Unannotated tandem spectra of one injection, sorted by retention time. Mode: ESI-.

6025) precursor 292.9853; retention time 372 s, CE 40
59.013:4 68.995:9 89.023:9 92.995:24 96.959:8 112.986:6 116.995:10 128.997:6 130.992:10 140.995:9 142.994:4 164.997:4 166.994:7 176.998:6 178.992:21 180.991:4 185.002:12 197.004:4 202.993:10 204.992:11 205.010:8 206.987:8 212.996:10 216.988:17 223.001:8 225.001:8 226.996:5 228.992:5 232.986:12 233.006:20 242.986:18 244.987:20 252.993:71 264.994:10 273.000:69 292.990:100

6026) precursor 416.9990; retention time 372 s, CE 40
92.995:21 128.997:19 170.989:20 178.994:23 202.995:21 205.011:24 212.998:19 213.971:34 213.998:100 216.991:26 223.001:18 226.995:18 228.991:27 233.006:22 240.993:27 244.985:18 248.999:26 250.996:22 252.993:69 264.994:30 266.991:28 272.995:81 288.995:36 290.991:65 293.004:50 300.970:18 301.007:18 308.999:31 313.011:40 316.993:38 328.993:32 336.998:59 356.988:71 373.263:18 376.996:81 397.006:78

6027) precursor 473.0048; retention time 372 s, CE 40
112.985:15 119.870:8 146.988:8 163.002:8 185.003:9 190.994:10 214.240:100 214.266:17 221.005:18 224.998:11 228.991:9 240.992:21 245.006:11 248.999:12 252.991:9 260.997:12 268.038:9 269.049:33 278.990:9 281.008:9 284.907:8 301.006:30 324.991:16 326.992:13 328.981:62 344.995:14 348.996:37 352.988:14 364.994:10 369.002:27 373.008:8 392.993:14 413.006:28 433.002:29 438.258:9 453.012:36

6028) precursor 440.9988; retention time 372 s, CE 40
68.995:9 146.961:11 152.997:10 174.958:17 178.994:9 197.005:10 214.207:21 214.246:31 216.994:9 228.992:15 229.013:10 237.111:28 240.993:15 247.002:10 257.007:11 264.994:19 266.991:29 268.986:9 277.014:9 292.991:18 300.995:23 304.920:27 304.989:11 312.994:17 314.990:11 316.982:63 336.988:31 340.995:20 352.994:21 356.998:12 361.000:12 373.260:100 380.993:29 395.245:15 401.001:33 421.006:34

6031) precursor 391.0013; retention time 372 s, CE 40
59.013:7 78.958:31 80.965:9 116.996:10 171.104:6 178.994:9 190.993:7 199.000:7 207.008:8 214.995:12 216.989:33 226.996:10 235.002:8 238.994:6 239.140:14 242.990:11 252.992:7 254.990:7 262.993:17 264.989:16 266.986:100 271.004:6 283.003:13 285.211:10 286.992:58 290.993:14 302.986:37 307.000:24 310.998:11 329.238:8 330.989:32 331.249:14 350.995:39 371.001:39 373.263:10 391.004:85

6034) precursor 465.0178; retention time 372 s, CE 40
78.954:12 78.959:45 92.996:15 96.959:29 112.985:22 116.995:16 152.995:59 178.995:15 202.995:23 214.995:15 221.005:31 228.992:16 235.000:23 241.012:20 250.995:17 252.989:100 253.052:22 255.010:15 261.018:17 273.000:34 280.988:60 281.023:24 290.988:18 293.004:22 300.999:97 320.997:85 321.037:17 336.998:17 341.004:75 361.012:40 364.992:28 384.991:22 397.096:24 404.996:37 425.007:37 445.007:42

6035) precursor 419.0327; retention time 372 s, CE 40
92.995:19 116.996:22 154.993:21 178.993:33 202.994:19 214.992:66 216.991:36 226.994:19 228.989:55 234.998:89 240.992:27 247.001:21 249.000:27 250.996:30 252.991:21 255.006:100 264.993:28 266.985:82 271.001:20 275.011:57 278.990:19 290.990:38 294.983:73 295.020:72 298.998:27 301.006:19 302.990:42 314.991:73 315.027:27 318.988:31 330.987:23 334.999:34 338.996:48 358.996:51 378.996:68 399.004:73

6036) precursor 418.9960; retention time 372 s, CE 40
92.995:18 154.993:20 178.994:20 192.991:17 202.995:21 214.992:43 215.043:100 216.991:21 226.995:25 228.988:44 234.998:65 240.991:17 244.987:22 248.997:19 250.996:24 252.993:26 255.005:84 264.991:19 266.985:63 275.011:63 278.991:17 290.992:31 294.982:60 295.016:54 298.998:28 300.996:37 302.991:25 310.998:18 314.992:59 318.988:31 330.986:20 338.995:62 350.991:17 358.996:57 378.996:59 399.002:66

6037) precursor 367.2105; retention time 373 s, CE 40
116.995:3 141.093:3 166.994:2 190.995:2 193.084:6 202.994:4 213.823:11 214.995:2 216.989:3 218.985:3 222.089:2 222.999:5 238.991:4 240.989:9 243.008:3 259.001:3 263.016:3 266.992:4 276.994:2 278.991:7 281.050:5 286.992:5 290.991:2 291.195:4 299.085:2 301.004:2 306.987:12 308.074:3 309.041:5 323.092:4 326.994:12 337.036:3 347.000:13 349.200:6 352.059:13 367.210:100

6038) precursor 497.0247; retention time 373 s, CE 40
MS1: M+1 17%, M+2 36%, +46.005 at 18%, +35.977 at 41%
89.024:20 104.996:16 114.109:13 128.997:23 158.990:15 184.868:14 226.996:21 240.992:23 247.001:16 256.988:20 264.990:100 273.017:20 284.999:34 292.989:63 300.990:58 302.989:21 312.989:66 332.996:83 353.008:55 373.013:51 376.996:22 388.998:15 393.020:32 396.999:28 416.996:17 437.008:43 457.008:43 477.018:52

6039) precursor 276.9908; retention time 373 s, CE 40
68.995:3 92.994:7 116.995:7 132.991:4 140.995:21 161.003:7 168.992:6 173.003:4 178.992:9 180.991:3 181.009:3 182.989:3 188.996:18 190.992:16 192.990:11 196.986:3 197.004:8 200.998:3 206.987:7 209.003:16 209.083:6 209.121:4 210.982:3 211.002:3 216.989:22 217.014:9 226.993:7 228.989:45 236.999:22 237.025:8 248.997:8 249.059:5 256.988:64 257.015:10 261.987:7 276.994:100

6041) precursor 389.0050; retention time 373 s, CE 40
92.995:22 116.996:26 120.990:16 128.996:17 146.988:18 152.997:27 154.994:24 166.994:19 170.988:16 173.003:31 178.994:23 190.994:18 194.989:17 204.992:18 214.992:33 215.108:23 215.135:62 216.989:46 227.167:16 238.996:16 244.987:22 252.988:53 264.993:35 272.999:16 280.988:38 284.999:22 288.995:41 300.991:43 302.989:17 308.997:47 321.000:21 328.991:100 329.238:19 340.992:26 348.999:93 369.003:73

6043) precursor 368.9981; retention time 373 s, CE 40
92.996:8 116.996:6 128.996:6 164.929:10 166.994:7 170.989:6 174.957:6 178.992:18 185.004:9 192.992:6 200.999:6 202.995:7 205.011:15 212.999:6 214.996:9 216.989:30 221.006:7 225.016:11 240.988:20 242.990:6 244.983:25 245.024:7 252.988:19 264.989:41 268.988:11 278.991:8 280.989:14 284.995:19 288.996:31 300.999:13 305.007:11 308.998:23 328.991:71 340.989:6 348.998:52 369.002:100

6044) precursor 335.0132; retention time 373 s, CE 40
68.995:7 92.995:12 116.996:11 132.991:7 140.996:10 154.993:11 166.993:7 170.988:13 178.992:24 190.992:23 199.001:7 204.992:11 206.989:12 210.998:21 214.887:30 216.989:21 218.986:15 226.992:30 228.989:60 231.008:17 240.992:7 244.983:23 247.000:28 248.999:9 251.015:8 253.050:12 254.991:18 264.993:10 266.985:71 274.992:43 286.998:9 294.986:73 295.016:21 301.002:9 306.987:12 314.993:100

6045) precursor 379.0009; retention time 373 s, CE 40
68.994:6 73.029:4 92.995:4 112.984:7 118.966:5 130.993:5 142.994:4 146.960:49 163.000:4 174.955:100 178.994:4 202.994:9 211.001:3 214.994:5 215.812:5 215.838:8 216.992:5 226.993:6 230.989:4 231.010:3 240.988:6 242.943:22 250.992:10 252.989:9 268.989:5 270.999:8 272.998:5 278.992:5 290.985:25 292.990:4 298.993:10 300.997:5 318.988:29 338.995:24 358.992:28 379.001:40

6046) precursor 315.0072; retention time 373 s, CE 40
87.045:9 92.996:9 108.991:10 110.976:13 116.995:16 128.996:9 140.994:14 178.992:47 179.071:15 188.998:9 190.994:19 198.999:15 206.987:34 207.008:10 210.999:15 213.188:8 214.995:15 216.989:27 217.841:23 218.989:11 226.992:50 228.989:61 231.004:14 234.983:10 235.004:21 244.983:25 247.000:43 249.000:8 254.991:33 255.016:22 264.993:11 266.985:100 274.999:57 275.025:11 294.986:86 295.016:27

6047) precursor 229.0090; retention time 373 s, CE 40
68.995:3 92.995:19 108.990:4 116.996:5 130.992:2 132.982:2 140.995:21 142.992:11 152.997:2 153.127:10 159.008:3 160.977:3 161.001:24 168.990:9 178.992:14 180.992:9 181.010:20 188.996:45 197.118:19 200.997:4 208.985:9 209.003:48 211.136:3 215.129:6 229.013:100

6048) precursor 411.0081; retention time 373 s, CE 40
68.995:11 112.985:13 128.996:11 178.994:13 190.994:13 204.992:11 214.994:11 216.991:10 218.988:12 223.000:12 226.996:15 227.017:10 228.991:14 238.995:10 247.000:12 252.992:11 256.986:10 259.002:10 262.997:18 264.994:21 265.078:11 267.095:18 283.003:10 290.989:11 295.091:18 302.986:34 310.999:19 322.995:11 330.989:36 343.216:11 350.996:40 365.202:10 371.001:42 391.000:39 392.250:12 411.009:100

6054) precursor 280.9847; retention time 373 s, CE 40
92.995:4 96.959:8 104.995:3 116.995:27 128.995:7 130.992:7 142.993:3 144.990:11 154.992:5 164.996:9 166.992:17 170.987:9 173.001:5 180.991:3 182.987:7 185.002:6 190.992:10 192.991:4 194.987:14 200.997:11 202.995:3 204.989:20 205.009:3 211.001:4 212.999:8 214.994:6 216.988:8 221.004:14 231.008:4 232.983:24 233.006:6 240.989:100 252.988:9 260.999:49 280.987:99

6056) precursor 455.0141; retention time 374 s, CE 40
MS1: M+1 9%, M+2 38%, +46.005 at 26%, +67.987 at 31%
68.995:5 92.995:6 112.985:19 140.997:6 146.987:7 190.994:8 202.994:9 214.995:8 215.268:51 223.001:10 228.990:6 235.002:6 238.994:6 240.988:25 259.001:6 266.989:7 278.985:5 286.995:7 288.993:6 290.986:100 298.998:7 300.974:7 302.991:12 307.001:7 310.992:51 316.997:5 326.992:18 331.000:46 334.996:7 351.008:19 354.995:7 374.997:20 387.245:8 395.002:15 415.001:25 435.010:19

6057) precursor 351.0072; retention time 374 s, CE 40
92.995:6 116.996:9 128.996:6 140.996:7 166.994:7 170.988:7 176.998:7 178.992:25 187.000:6 194.989:9 197.004:8 199.000:9 202.994:11 204.991:6 206.988:11 214.992:20 216.989:30 223.002:7 226.992:20 234.999:11 240.988:18 242.985:17 244.983:19 246.999:29 250.992:15 252.992:6 262.992:22 264.993:11 266.989:12 267.014:6 271.001:22 283.004:10 290.984:100 302.985:27 310.992:66 330.996:60

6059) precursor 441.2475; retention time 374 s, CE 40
112.986:5 116.995:3 146.962:4 174.958:6 199.135:3 214.255:14 228.992:5 237.111:32 240.991:3 249.151:4 257.006:3 264.993:5 266.986:11 285.212:5 292.989:4 300.981:5 304.914:3 305.099:11 312.994:4 313.239:6 314.992:4 316.988:16 333.212:4 336.988:9 341.001:4 357.003:5 360.999:6 373.260:100 380.988:7 395.241:14 401.002:8 420.997:12 441.246:17

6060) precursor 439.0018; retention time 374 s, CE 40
92.995:12 94.994:9 108.990:9 112.986:12 116.996:10 128.997:13 146.988:11 166.994:9 170.989:9 178.993:12 216.991:11 223.147:12 240.991:10 242.989:10 247.001:12 248.997:9 262.996:12 264.992:12 266.991:19 272.998:8 274.993:13 288.994:11 290.989:8 292.986:10 300.991:25 302.989:15 314.993:18 330.984:13 335.006:13 338.995:24 350.993:9 358.996:24 371.244:100 378.995:29 398.991:38 418.993:39

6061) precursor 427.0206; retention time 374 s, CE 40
112.986:41 116.072:15 130.995:14 154.995:15 166.995:15 178.994:19 190.995:20 214.995:32 216.990:16 228.991:15 235.000:20 238.996:27 240.992:18 242.988:16 247.000:15 250.996:37 252.993:45 256.987:19 262.997:35 273.000:17 280.986:16 283.000:64 286.996:18 290.991:52 298.996:21 303.012:30 307.004:16 318.989:31 323.013:22 326.994:66 338.992:30 346.989:57 358.993:28 366.995:66 386.995:86 407.005:100

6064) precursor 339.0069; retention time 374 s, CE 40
68.995:10 92.995:24 116.995:20 154.992:13 164.998:9 166.992:10 170.987:13 182.988:14 187.001:9 194.989:8 202.992:25 204.991:16 214.993:11 215.975:21 221.118:12 222.999:17 228.989:14 230.986:19 232.983:17 237.059:8 238.992:22 240.993:9 248.996:17 250.993:30 252.989:16 254.990:27 259.003:22 271.003:14 278.991:100 281.046:46 290.985:52 298.998:81 300.998:11 309.041:37 318.993:51 324.064:77

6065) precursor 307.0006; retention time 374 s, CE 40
71.049:9 92.995:7 102.956:30 109.066:5 112.986:4 116.995:6 140.997:5 154.994:5 170.990:6 176.999:4 178.992:11 185.118:23 190.995:16 191.014:4 192.991:6 198.999:8 202.995:6 206.990:9 211.001:4 216.989:26 218.987:22 223.003:4 223.137:6 226.992:29 235.134:9 238.992:17 240.989:17 242.990:5 247.002:33 259.001:10 266.991:100 267.024:9 278.991:11 286.999:44 289.181:13 301.004:4

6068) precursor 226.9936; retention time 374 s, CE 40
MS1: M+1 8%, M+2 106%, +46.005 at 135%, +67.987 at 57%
59.013:2 90.998:3 92.995:8 102.988:3 108.990:3 111.005:3 113.097:3 114.988:5 116.995:5 128.995:10 130.983:22 132.991:2 139.000:5 140.995:37 142.992:13 156.989:5 158.978:29 159.004:7 159.102:9 161.000:6 162.998:9 165.130:3 166.994:10 167.012:4 176.996:9 178.992:69 181.073:4 187.001:20 187.019:7 199.001:10 206.989:54 207.008:20 207.026:3 209.063:3 209.118:17 226.993:100

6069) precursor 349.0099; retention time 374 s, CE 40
92.996:12 116.996:12 165.127:22 166.994:10 178.994:12 185.004:14 193.084:18 200.999:9 202.992:15 205.010:13 207.103:14 214.945:42 214.996:10 216.989:22 218.989:10 219.102:9 221.005:9 221.116:15 231.104:11 233.116:93 238.997:10 240.988:62 249.002:13 249.114:12 251.126:31 252.988:21 261.001:13 261.112:19 264.989:22 268.988:50 280.989:17 288.995:81 300.991:19 308.995:62 328.992:100 331.190:16

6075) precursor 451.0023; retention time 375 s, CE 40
68.995:18 128.996:16 182.989:14 190.995:14 214.129:33 214.155:100 226.992:40 228.990:17 238.993:14 240.989:39 246.999:77 260.998:19 264.992:13 267.007:58 274.997:18 276.992:13 278.985:43 287.013:60 290.993:15 301.008:31 306.981:55 307.016:53 314.989:16 326.992:37 327.029:17 330.994:20 342.986:14 346.998:30 347.039:16 350.991:19 360.286:13 367.001:18 370.989:18 390.997:35 411.002:45 430.996:48

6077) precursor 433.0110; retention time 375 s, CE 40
92.995:11 112.985:10 116.996:8 142.993:9 152.997:14 202.995:12 209.005:13 216.992:9 223.001:9 229.011:24 237.000:9 240.989:58 249.018:17 254.989:10 260.998:11 264.992:10 268.989:42 269.023:15 276.993:13 288.995:44 289.029:12 296.999:9 300.985:13 302.990:8 306.984:10 308.996:45 324.996:17 326.993:15 329.008:29 332.993:14 349.012:14 352.992:40 372.999:35 392.989:39 413.006:41 433.012:100

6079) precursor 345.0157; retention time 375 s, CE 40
92.996:11 116.996:10 140.996:11 168.991:13 171.104:14 178.994:11 188.998:10 190.992:25 209.005:12 214.881:13 214.907:27 214.995:13 218.987:19 221.005:11 224.999:10 228.988:31 237.000:13 238.996:14 240.988:21 245.005:15 247.207:33 256.988:44 264.993:100 265.217:30 276.994:34 278.990:24 280.981:33 284.999:77 291.198:23 296.995:15 300.990:15 304.994:73 309.207:59 316.989:15 325.000:81 327.218:94

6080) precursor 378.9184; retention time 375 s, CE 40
68.995:6 112.984:8 118.966:5 130.993:4 140.996:4 146.960:51 174.955:100 178.994:3 194.989:3 202.993:7 214.995:4 216.992:4 223.001:4 226.996:4 230.989:4 240.990:7 242.944:28 242.990:3 244.986:3 250.997:10 252.988:10 264.991:3 268.989:7 271.002:7 273.001:4 278.993:5 290.992:26 299.000:11 300.976:5 302.992:4 310.995:4 318.988:22 338.995:21 359.002:24

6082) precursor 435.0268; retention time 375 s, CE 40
68.995:16 92.996:32 116.996:14 152.998:24 170.989:21 178.994:15 202.995:26 203.015:13 213.916:38 213.942:100 216.992:23 223.002:24 238.996:24 240.989:48 247.003:13 250.997:30 266.990:25 268.987:21 271.004:29 276.991:15 286.998:25 288.993:16 290.991:62 299.086:31 301.013:14 310.998:30 314.994:26 326.994:35 328.991:17 331.002:25 334.999:36 354.994:32 367.209:70 374.997:62 394.995:58 414.997:70

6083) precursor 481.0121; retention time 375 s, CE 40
68.995:10 112.985:14 130.994:13 152.997:14 178.994:14 200.999:10 202.994:14 213.866:13 213.901:47 213.941:49 214.009:11 226.994:14 240.992:25 252.990:14 255.236:12 257.006:11 264.993:12 268.987:25 272.995:14 276.992:21 288.992:21 290.988:20 296.999:18 300.957:20 317.004:23 337.008:38 356.981:14 357.019:13 377.025:10 380.985:14 400.997:18 415.007:11 420.995:15 441.003:27 461.009:35 481.007:100

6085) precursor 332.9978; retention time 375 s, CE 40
112.986:8 116.996:11 128.996:7 140.995:12 166.993:7 176.998:7 178.994:25 188.999:8 194.990:7 197.005:10 206.987:14 209.005:7 214.996:9 216.989:35 217.010:7 225.000:11 226.992:16 228.987:17 229.012:11 233.005:9 244.987:26 245.009:7 247.001:11 248.999:11 252.993:42 264.988:43 266.986:29 269.005:7 273.000:41 284.997:18 292.990:42 293.013:24 300.977:8 312.998:48 314.247:8 333.002:100

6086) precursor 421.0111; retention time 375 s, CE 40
92.996:17 116.995:11 146.988:8 148.957:11 152.996:8 154.993:11 173.003:8 178.994:14 190.994:9 202.994:8 216.991:15 220.033:20 226.995:10 228.991:20 247.002:8 248.999:13 256.987:20 264.988:29 266.990:15 276.993:19 290.991:18 292.989:14 297.000:16 300.998:21 312.990:10 314.993:15 315.259:17 316.990:20 320.996:22 340.992:52 352.991:13 360.999:34 375.282:15 380.997:37 400.996:41 421.009:100

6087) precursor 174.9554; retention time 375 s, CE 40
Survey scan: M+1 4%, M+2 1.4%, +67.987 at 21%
118.965:31 146.960:100 154.992:5 160.976:4 174.955:16

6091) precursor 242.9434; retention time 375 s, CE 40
92.995:10 116.995:5 118.965:13 128.995:7 146.960:72 156.990:4 166.992:9 174.955:100 178.993:3 182.987:4 183.006:5 194.987:15 202.992:23 203.012:5 214.992:6 217.101:5 222.980:10 222.998:21 223.019:3

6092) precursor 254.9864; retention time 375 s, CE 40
68.995:6 92.994:19 116.994:4 118.993:1 128.995:4 140.994:6 142.993:1 147.006:1 159.007:1 164.995:4 166.993:9 167.012:2 170.988:1 175.001:1 176.997:1 178.992:6 185.003:2 186.939:1 187.001:4 187.018:1 188.997:1 190.994:1 194.989:12 195.007:3 204.991:5 205.009:2 206.989:8 207.007:2 214.992:28 215.013:5 216.754:5 223.000:1 226.992:3 235.001:19 254.989:100

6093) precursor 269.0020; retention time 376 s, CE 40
92.995:6 104.995:4 108.990:6 116.995:12 118.992:4 132.989:6 140.995:6 152.996:7 154.992:16 161.003:6 173.003:4 178.992:14 180.992:5 182.987:10 188.996:13 198.999:6 200.996:14 201.151:3 202.992:6 204.991:5 209.003:19 215.905:10 220.983:13 221.005:8 228.988:100 240.989:24 248.997:82

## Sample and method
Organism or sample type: Triticum aestivum
Mass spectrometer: Thermo Q Exactive HF-X Orbitrap
Study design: Two high-quality wheat cultivars with different processing quality were compared by untargeted metabolomics of mature grains. The design compares cultivar ZM7698 with ZM22 (the control), with six replicates each, in positive and negative ionisation modes.
Strain: Zhoumai 22
Extract: 80% methanol
Method: negative polarity, C18
Material: grain
Run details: cultivar: ZM22
Study: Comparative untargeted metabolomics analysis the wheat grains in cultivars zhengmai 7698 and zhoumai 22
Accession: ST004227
